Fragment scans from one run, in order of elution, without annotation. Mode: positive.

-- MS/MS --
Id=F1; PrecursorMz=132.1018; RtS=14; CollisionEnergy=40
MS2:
[86.0966] 1000
[90.9036] 996
[105.0696] 439

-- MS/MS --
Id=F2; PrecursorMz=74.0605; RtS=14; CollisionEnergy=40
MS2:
[56.0500] 41
[56.0581] 15
[56.9654] 26
[57.0340] 78
[58.0295] 18
[62.0244] 102
[62.5253] 20
[63.0236] 10
[71.0295] 291
[71.5301] 41
[72.0284] 37
[74.0605] 1000

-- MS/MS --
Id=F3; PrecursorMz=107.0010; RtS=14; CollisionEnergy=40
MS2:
[65.0394] 297
[70.9799] 391
[79.0547] 692
[80.0498] 456
[88.9914] 494
[91.0545] 1000
[93.0579] 468
[105.0702] 296

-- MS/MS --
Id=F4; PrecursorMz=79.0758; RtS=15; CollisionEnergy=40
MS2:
[51.0236] 63
[53.0026] 191
[53.0391] 1000
[56.9655] 232
[60.9870] 105
[61.0110] 243
[63.9980] 356
[71.4274] 67
[77.0390] 129

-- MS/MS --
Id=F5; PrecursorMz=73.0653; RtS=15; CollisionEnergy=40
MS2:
[53.0390] 57
[55.0184] 56
[55.0547] 1000
[56.0501] 116
[56.0584] 33
[57.0344] 53
[58.0419] 40
[58.9954] 30
[61.0109] 260
[62.0243] 277
[62.5254] 36
[62.9901] 74
[71.0295] 654
[71.5300] 103
[73.0653] 524

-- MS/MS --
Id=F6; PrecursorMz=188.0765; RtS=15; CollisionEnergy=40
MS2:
[68.9826] 574
[80.0791] 16
[82.0037] 15
[86.9930] 1000
[105.0034] 828
[110.0096] 42
[123.0149] 53
[128.0194] 78
[129.0199] 25
[129.0410] 41
[146.0318] 26
[147.0251] 32
[147.0501] 425
[165.0618] 68

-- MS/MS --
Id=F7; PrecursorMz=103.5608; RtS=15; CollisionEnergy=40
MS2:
[58.0656] 311
[62.0245] 366
[62.9901] 122
[68.9828] 116
[71.0296] 1000
[72.0285] 172
[82.0139] 295
[84.9602] 591
[86.9937] 118
[100.0249] 344
[101.1358] 102

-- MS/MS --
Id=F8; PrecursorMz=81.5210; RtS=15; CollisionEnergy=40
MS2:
[53.0029] 15
[53.0391] 47
[56.9654] 42
[62.0243] 406
[71.0295] 1000
[79.0546] 178

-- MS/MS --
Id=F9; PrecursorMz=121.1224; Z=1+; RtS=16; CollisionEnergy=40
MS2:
[65.0388] 695
[79.0542] 595
[93.0326] 428
[93.0700] 1000
[105.0703] 535

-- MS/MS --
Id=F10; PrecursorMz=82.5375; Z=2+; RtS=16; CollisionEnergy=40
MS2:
[50.5170] 15
[53.0192] 14
[53.0393] 10
[55.0548] 309
[62.0243] 405
[62.5251] 74
[63.0229] 52
[71.0295] 1000
[71.5302] 200
[72.0282] 138
[78.0374] 15
[80.0346] 43
[82.5377] 10
[100.0245] 105
[101.0264] 16
[102.0225] 11
[118.0349] 16

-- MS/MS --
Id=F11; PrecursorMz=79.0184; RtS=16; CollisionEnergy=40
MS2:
[51.0235] 75
[53.0028] 199
[53.0391] 1000
[56.9653] 334
[57.6660] 61
[60.9870] 152
[61.0111] 235
[63.9982] 406
[77.0390] 186
[79.0216] 628

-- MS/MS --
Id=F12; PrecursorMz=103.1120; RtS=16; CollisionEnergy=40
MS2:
[58.0659] 296
[62.0245] 349
[62.9903] 130
[71.0295] 1000
[82.0142] 267
[84.9602] 616
[100.0247] 352

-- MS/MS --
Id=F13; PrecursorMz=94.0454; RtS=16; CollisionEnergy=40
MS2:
[53.0191] 11
[53.0390] 21
[55.0549] 11
[62.0243] 402
[63.0226] 47
[67.0546] 70
[71.0295] 1000
[72.0283] 121
[77.0388] 23
[78.0369] 17
[80.0348] 43
[82.0142] 65

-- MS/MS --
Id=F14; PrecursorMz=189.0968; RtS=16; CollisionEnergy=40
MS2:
[68.9826] 547
[69.9832] 78
[80.0060] 13
[86.9930] 1000
[87.9939] 105
[88.9898] 18
[105.0034] 808
[106.0045] 90
[123.0136] 48
[129.0209] 19
[129.0402] 47
[147.0499] 365
[147.0760] 21
[148.0519] 82
[165.0613] 54

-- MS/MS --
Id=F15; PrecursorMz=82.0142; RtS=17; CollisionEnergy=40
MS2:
[53.0026] 12
[53.0193] 11
[55.0547] 245
[56.9652] 35
[62.0243] 444
[71.0295] 1000
[80.0349] 40
[82.0140] 112

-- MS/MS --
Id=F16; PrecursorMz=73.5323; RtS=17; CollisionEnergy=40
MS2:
[55.0184] 64
[55.0548] 1000
[56.0501] 123
[56.0585] 51
[57.0340] 61
[58.0238] 34
[58.0422] 32
[61.0108] 268
[62.0242] 268
[62.5252] 53
[62.9902] 86
[71.0295] 728
[71.5302] 109
[72.0285] 66

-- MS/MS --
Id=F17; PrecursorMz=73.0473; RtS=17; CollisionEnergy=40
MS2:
[53.0393] 51
[55.0182] 47
[55.0548] 1000
[56.0502] 62
[56.0582] 50
[57.0341] 36
[58.0417] 48
[58.9951] 31
[61.0110] 261
[62.0243] 201
[62.9902] 73
[69.1665] 24
[71.0295] 642
[71.5302] 94
[73.0473] 983

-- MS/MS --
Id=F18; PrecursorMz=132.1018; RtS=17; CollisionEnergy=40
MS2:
[86.0968] 1000
[90.9040] 784
[91.0555] 142
[105.0698] 490

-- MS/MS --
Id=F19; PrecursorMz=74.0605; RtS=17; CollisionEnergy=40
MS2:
[56.0501] 44
[56.0584] 17
[56.9428] 8
[56.9654] 37
[57.0340] 78
[58.0291] 14
[62.0244] 68
[63.0229] 11
[67.4646] 11
[71.0295] 202
[71.5303] 34
[72.0283] 33
[74.0604] 1000

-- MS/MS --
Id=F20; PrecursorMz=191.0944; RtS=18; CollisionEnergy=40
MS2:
[70.9801] 630
[74.9666] 109
[88.9899] 975
[107.0005] 1000
[149.0236] 168
[149.0479] 459
[167.0598] 115

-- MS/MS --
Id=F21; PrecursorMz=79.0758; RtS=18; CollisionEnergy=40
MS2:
[51.0238] 90
[53.0027] 108
[53.0392] 1000
[56.9653] 277
[60.9870] 125
[61.0109] 163
[63.9982] 351
[64.0047] 61
[70.8418] 58
[77.0389] 128

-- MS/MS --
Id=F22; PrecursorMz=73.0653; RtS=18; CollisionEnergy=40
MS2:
[53.0392] 39
[55.0184] 46
[55.0548] 1000
[56.0501] 80
[56.0583] 58
[57.0342] 53
[58.0421] 41
[60.1288] 24
[61.0109] 257
[62.0244] 254
[62.5253] 36
[62.9900] 56
[71.0295] 523
[71.5302] 68
[73.0651] 472

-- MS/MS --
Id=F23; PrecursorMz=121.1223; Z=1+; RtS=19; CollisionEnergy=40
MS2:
[50.9343] 373
[65.0392] 834
[79.0543] 443
[91.0539] 449
[93.0700] 1000
[107.0732] 473

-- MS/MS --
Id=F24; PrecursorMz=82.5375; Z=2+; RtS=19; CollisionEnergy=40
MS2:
[50.5168] 13
[53.0027] 15
[53.0194] 10
[53.0392] 13
[55.0548] 339
[62.0243] 420
[62.5250] 75
[63.0228] 53
[71.0295] 1000
[71.5302] 197
[72.0282] 128
[78.0376] 14
[80.0347] 37
[82.5375] 14
[100.0246] 106
[101.0258] 14
[118.0349] 11

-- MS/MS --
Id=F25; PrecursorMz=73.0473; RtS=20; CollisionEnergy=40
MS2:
[53.0392] 55
[55.0182] 33
[55.0548] 963
[55.1160] 21
[56.0503] 53
[56.0581] 51
[57.0342] 46
[58.0420] 26
[61.0109] 267
[62.0243] 167
[62.9902] 61
[71.0296] 404
[71.5300] 46
[73.0473] 1000

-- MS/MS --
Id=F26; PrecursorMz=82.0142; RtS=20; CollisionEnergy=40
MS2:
[53.0195] 13
[53.0389] 12
[55.0547] 314
[56.9655] 41
[62.0243] 395
[71.0295] 1000
[78.0369] 10
[80.0348] 52
[80.0577] 13
[82.0142] 98

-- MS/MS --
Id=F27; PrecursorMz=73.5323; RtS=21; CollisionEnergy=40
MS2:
[55.0183] 45
[55.0548] 1000
[56.0499] 74
[56.0582] 55
[57.0340] 90
[58.0417] 51
[61.0110] 278
[62.0101] 29
[62.0243] 145
[62.5252] 29
[62.9901] 74
[71.0295] 437
[71.5303] 60
[72.0286] 42

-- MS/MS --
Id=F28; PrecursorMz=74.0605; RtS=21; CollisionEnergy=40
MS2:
[56.0498] 41
[56.0581] 17
[56.9652] 48
[57.0341] 86
[58.0292] 16
[62.0105] 13
[62.0242] 60
[71.0296] 142
[71.5299] 28
[72.0278] 20
[74.0605] 1000

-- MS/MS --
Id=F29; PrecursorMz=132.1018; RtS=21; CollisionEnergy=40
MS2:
[69.0704] 117
[86.0970] 1000
[90.9035] 954
[105.0698] 624

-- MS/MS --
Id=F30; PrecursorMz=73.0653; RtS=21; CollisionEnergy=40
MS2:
[53.0388] 46
[55.0184] 69
[55.0547] 1000
[56.0501] 100
[56.0580] 53
[57.0341] 58
[57.4033] 23
[58.0416] 26
[59.0907] 30
[61.0109] 259
[62.0243] 100
[62.9899] 81
[71.0295] 379
[71.5299] 59
[73.0652] 450

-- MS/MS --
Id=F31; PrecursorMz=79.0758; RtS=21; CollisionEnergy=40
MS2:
[51.0236] 143
[53.0026] 158
[53.0392] 1000
[56.9655] 327
[60.9868] 173
[61.0110] 210
[63.9979] 356
[77.0391] 156

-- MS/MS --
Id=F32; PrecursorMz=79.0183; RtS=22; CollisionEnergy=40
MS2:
[53.0028] 198
[53.0391] 1000
[56.9654] 356
[60.9871] 116
[61.0110] 214
[63.9982] 459
[77.0389] 169
[79.0213] 594

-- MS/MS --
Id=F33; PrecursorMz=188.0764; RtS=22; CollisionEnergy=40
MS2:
[68.9827] 565
[86.9931] 1000
[100.0253] 19
[105.0034] 813
[110.0094] 37
[123.0141] 47
[128.0187] 100
[129.0400] 35
[147.0504] 392
[165.0605] 58

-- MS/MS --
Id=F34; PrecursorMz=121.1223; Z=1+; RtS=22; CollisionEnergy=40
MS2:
[65.0395] 668
[79.0548] 527
[93.0585] 453
[93.0704] 1000
[95.0500] 474
[103.9050] 467
[105.0706] 577

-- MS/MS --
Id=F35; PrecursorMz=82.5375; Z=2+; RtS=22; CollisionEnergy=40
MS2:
[50.5169] 14
[53.0192] 10
[55.0548] 179
[62.0243] 517
[62.5250] 82
[63.0229] 59
[71.0296] 1000
[71.5303] 180
[72.0282] 132
[78.0373] 16
[80.0347] 36
[82.5375] 17
[100.0246] 114
[101.0257] 17
[102.0219] 10
[118.0347] 13

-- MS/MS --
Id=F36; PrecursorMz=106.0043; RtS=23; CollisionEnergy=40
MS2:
[69.9834] 926
[70.9798] 1000
[79.0547] 340
[87.9938] 933
[88.9906] 971
[91.0547] 575
[106.0044] 378

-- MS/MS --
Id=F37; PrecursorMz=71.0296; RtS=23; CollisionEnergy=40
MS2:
[53.0028] 84
[55.0548] 464
[57.0578] 113
[62.0244] 380
[62.5249] 63
[71.0296] 1000

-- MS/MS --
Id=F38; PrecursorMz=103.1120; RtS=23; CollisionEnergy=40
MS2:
[58.0657] 103
[62.0244] 328
[71.0295] 1000
[72.0287] 42
[80.0352] 56
[82.0141] 260
[84.9602] 193
[100.0247] 338

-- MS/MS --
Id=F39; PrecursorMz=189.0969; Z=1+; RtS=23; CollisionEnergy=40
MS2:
[68.9826] 566
[69.9834] 59
[70.9804] 11
[86.9930] 1000
[87.9937] 117
[88.9908] 15
[105.0034] 743
[106.0044] 87
[123.0134] 49
[128.0199] 11
[129.0194] 15
[129.0398] 41
[130.0181] 13
[147.0500] 355
[148.0515] 63
[165.0608] 51

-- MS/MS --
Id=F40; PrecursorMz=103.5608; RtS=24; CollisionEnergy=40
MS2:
[58.0656] 98
[62.0243] 314
[63.0232] 33
[68.9827] 328
[71.0296] 1000
[72.0283] 134
[80.0353] 83
[82.0143] 268
[83.0151] 38
[84.9595] 87
[86.9932] 245
[100.0245] 307
[101.0258] 58

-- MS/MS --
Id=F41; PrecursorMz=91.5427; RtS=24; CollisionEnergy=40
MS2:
[62.0242] 58
[65.0393] 148
[66.0219] 35
[71.0297] 198
[72.9379] 175
[73.0473] 1000
[74.0484] 33
[80.0360] 31
[82.0141] 234
[83.0147] 29

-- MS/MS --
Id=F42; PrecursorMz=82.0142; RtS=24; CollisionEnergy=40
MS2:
[53.0191] 13
[55.0548] 62
[62.0243] 484
[71.0295] 1000
[78.0371] 14
[80.0348] 35
[82.0141] 116

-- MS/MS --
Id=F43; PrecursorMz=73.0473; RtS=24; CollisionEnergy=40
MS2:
[53.0204] 13
[53.0393] 25
[55.0183] 31
[55.0548] 483
[56.0500] 39
[56.0582] 24
[57.0342] 19
[58.0419] 17
[61.0109] 127
[62.0243] 366
[62.5250] 63
[62.9901] 39
[71.0295] 1000
[71.5302] 117
[73.0472] 571

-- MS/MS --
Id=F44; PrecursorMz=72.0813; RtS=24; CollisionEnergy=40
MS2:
[53.0392] 5
[55.0183] 8
[55.0548] 136
[57.0579] 10
[61.0108] 22
[62.9898] 7
[72.0812] 1000

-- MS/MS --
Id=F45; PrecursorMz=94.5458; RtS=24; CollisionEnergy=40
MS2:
[58.9539] 14
[62.0243] 427
[63.0230] 74
[67.0546] 34
[71.0295] 1000
[72.0282] 171
[78.0374] 13
[80.0347] 41
[82.0141] 77
[84.0120] 14

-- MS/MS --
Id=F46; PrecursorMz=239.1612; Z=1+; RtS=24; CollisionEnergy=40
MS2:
[53.9885] 29
[84.0804] 38
[129.1009] 35
[192.9834] 43
[193.1080] 45
[239.1610] 1000

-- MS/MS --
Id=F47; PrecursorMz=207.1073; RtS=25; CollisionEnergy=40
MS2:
[68.9827] 529
[84.0803] 280
[86.9927] 733
[87.9950] 117
[90.9769] 1000
[105.0037] 483
[147.0505] 700
[156.9751] 352
[179.0549] 113
[184.9686] 231

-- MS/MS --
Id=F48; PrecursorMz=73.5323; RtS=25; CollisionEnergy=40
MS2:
[51.0579] 29
[55.0183] 39
[55.0548] 545
[56.0501] 42
[56.0582] 30
[58.0420] 26
[61.0109] 121
[62.0242] 328
[62.5247] 29
[62.9902] 30
[71.0296] 1000
[71.5304] 147
[72.0286] 94

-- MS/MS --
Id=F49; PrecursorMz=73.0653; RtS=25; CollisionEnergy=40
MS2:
[55.0183] 38
[55.0548] 792
[56.0500] 58
[61.0108] 188
[62.0243] 414
[62.5251] 43
[62.9902] 47
[71.0296] 1000
[71.5302] 114
[73.0651] 344

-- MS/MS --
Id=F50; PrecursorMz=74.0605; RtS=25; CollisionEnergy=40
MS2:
[51.0581] 41
[56.0500] 51
[56.0583] 27
[57.0341] 81
[58.0657] 118
[62.0244] 241
[62.5245] 38
[70.0660] 24
[71.0295] 706
[71.5297] 123
[72.0285] 93
[72.0812] 39
[74.0604] 1000

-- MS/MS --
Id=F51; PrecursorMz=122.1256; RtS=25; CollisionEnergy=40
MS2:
[79.0544] 399
[80.0499] 217
[82.0143] 555
[100.0242] 1000

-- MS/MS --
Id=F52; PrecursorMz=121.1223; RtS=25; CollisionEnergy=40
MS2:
[121.0642] 1000

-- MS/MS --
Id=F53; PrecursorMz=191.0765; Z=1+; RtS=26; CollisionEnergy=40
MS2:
[70.9801] 12
[88.9903] 24
[105.9634] 8
[107.0007] 18
[122.9246] 63
[149.0479] 6
[191.0762] 1000

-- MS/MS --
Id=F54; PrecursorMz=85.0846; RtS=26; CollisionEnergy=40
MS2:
[56.0501] 122
[57.0534] 140
[71.0740] 182
[85.0849] 1000

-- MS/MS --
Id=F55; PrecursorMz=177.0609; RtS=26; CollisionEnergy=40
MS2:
[62.9818] 69
[76.9649] 56
[117.9893] 59
[133.0365] 97
[159.0134] 124
[159.9978] 383
[177.0607] 1000

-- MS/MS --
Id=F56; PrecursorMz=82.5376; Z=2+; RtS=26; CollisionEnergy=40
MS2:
[50.5163] 12
[55.0550] 60
[62.0243] 343
[62.5249] 45
[63.0232] 38
[71.0296] 1000
[71.5301] 193
[72.0283] 115
[80.0347] 62
[80.5360] 12
[100.0245] 93
[101.0248] 15

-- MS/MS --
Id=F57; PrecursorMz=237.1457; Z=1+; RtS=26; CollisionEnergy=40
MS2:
[100.9175] 487
[126.9434] 92
[168.9655] 192
[195.0034] 431
[198.1607] 90
[212.7863] 359
[218.8592] 240
[237.1462] 1000

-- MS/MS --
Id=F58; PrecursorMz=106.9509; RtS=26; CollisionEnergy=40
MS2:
[60.0447] 1000
[88.0409] 348

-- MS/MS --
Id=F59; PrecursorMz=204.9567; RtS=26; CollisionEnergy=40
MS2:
[71.0734] 29
[86.0967] 263
[90.9769] 14
[146.9815] 1000
[186.9119] 21

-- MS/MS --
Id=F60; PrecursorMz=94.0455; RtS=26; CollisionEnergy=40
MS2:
[62.0242] 244
[71.0295] 1000
[72.0278] 141
[72.0812] 61
[82.0141] 78

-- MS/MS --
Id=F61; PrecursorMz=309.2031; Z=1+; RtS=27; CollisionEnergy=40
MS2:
[96.9214] 79
[111.1168] 43
[112.8956] 407
[114.8932] 618
[164.9290] 88
[180.9041] 631
[182.9029] 187
[186.9124] 88
[191.0769] 208
[192.9989] 99
[202.8840] 238
[212.8496] 74
[218.9028] 67
[262.8415] 428
[280.9016] 125
[309.2019] 1000

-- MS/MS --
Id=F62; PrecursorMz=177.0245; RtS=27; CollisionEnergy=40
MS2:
[62.9822] 165
[104.0092] 15
[117.9878] 73
[120.9670] 17
[133.0373] 63
[141.9876] 32
[159.0132] 222
[159.9973] 503
[160.0255] 22
[160.9807] 34
[177.0250] 1000

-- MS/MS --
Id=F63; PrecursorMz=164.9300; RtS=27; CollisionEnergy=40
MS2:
[62.9822] 347
[86.9929] 6
[96.9217] 37
[164.9296] 1000

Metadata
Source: Homo sapiens
Instrument: Thermo Q Exactive HF-X Orbitrap
This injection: method: positive ion mode; material: gastric cancer cells; genotype: non-targeting control shRNA; strain: SNU-668 Erastin-resistant; sample source: NC3; chromatography: Reversed phase; ACQUITY UPLC HSS T3 (100 x 2.1 mm, 1.8 µm)
Dataset: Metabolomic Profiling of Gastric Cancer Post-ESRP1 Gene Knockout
